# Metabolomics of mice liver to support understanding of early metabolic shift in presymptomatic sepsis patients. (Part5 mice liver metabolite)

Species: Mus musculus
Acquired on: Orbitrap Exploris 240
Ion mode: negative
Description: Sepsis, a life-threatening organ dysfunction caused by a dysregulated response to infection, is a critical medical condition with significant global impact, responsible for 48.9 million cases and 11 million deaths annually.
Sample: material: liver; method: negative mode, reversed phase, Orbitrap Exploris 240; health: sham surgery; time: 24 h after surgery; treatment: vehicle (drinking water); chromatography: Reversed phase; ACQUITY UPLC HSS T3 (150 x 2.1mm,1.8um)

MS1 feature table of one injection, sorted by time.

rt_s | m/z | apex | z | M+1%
331 | 685.285 | 2.1e5 | - | -
331 | 321.001 | 1.9e5 | - | -
331 | 376.011 | 1.8e5 | - | -
331 | 386.039 | 1.6e5 | - | -
331 | 263.026 | 1.5e5 | - | -
331 | 488.178 | 1.5e5 | - | -
331 | 463.983 | 1.5e5 | - | -
331 | 447.176 | 1.5e5 | - | -
331 | 359.055 | 1.5e5 | - | -
331 | 331.030 | 1.3e5 | - | -
331 | 154.089 | 1.3e5 | - | -
331 | 436.135 | 1.2e5 | - | -
331 | 232.931 | 1.2e5 | - | -
331 | 305.989 | 1.1e5 | - | -
331 | 390.149 | 1.1e5 | - | -
331 | 325.014 | 1.1e5 | - | -
331 | 315.049 | 1.1e5 | - | -
331 | 335.042 | 1.1e5 | - | -
331 | 480.145 | 1.0e5 | - | -
331 | 188.941 | 1.0e5 | 1 | 23
331 | 171.116 | 1.0e5 | - | -
331 | 591.106 | 8.9e4 | - | -
331 | 457.146 | 8.8e4 | - | -
331 | 240.109 | 8.4e4 | - | -
331 | 262.018 | 8.1e4 | - | -
331 | 217.119 | 7.5e4 | - | -
331 | 322.998 | 7.3e4 | - | -
331 | 316.057 | 7.0e4 | - | -
331 | 157.931 | 6.9e4 | - | -
331 | 306.028 | 6.8e4 | - | -
331 | 458.152 | 6.3e4 | - | -
331 | 766.040 | 6.0e4 | - | -
331 | 302.080 | 5.9e4 | - | -
331 | 378.007 | 5.5e4 | - | -
331 | 716.076 | 5.5e4 | - | -
331 | 199.007 | 5.1e4 | - | -
331 | 143.952 | 5.0e4 | - | -
331 | 185.947 | 4.9e4 | - | -
331 | 361.070 | 4.7e4 | - | -
331 | 316.017 | 4.4e4 | - | -
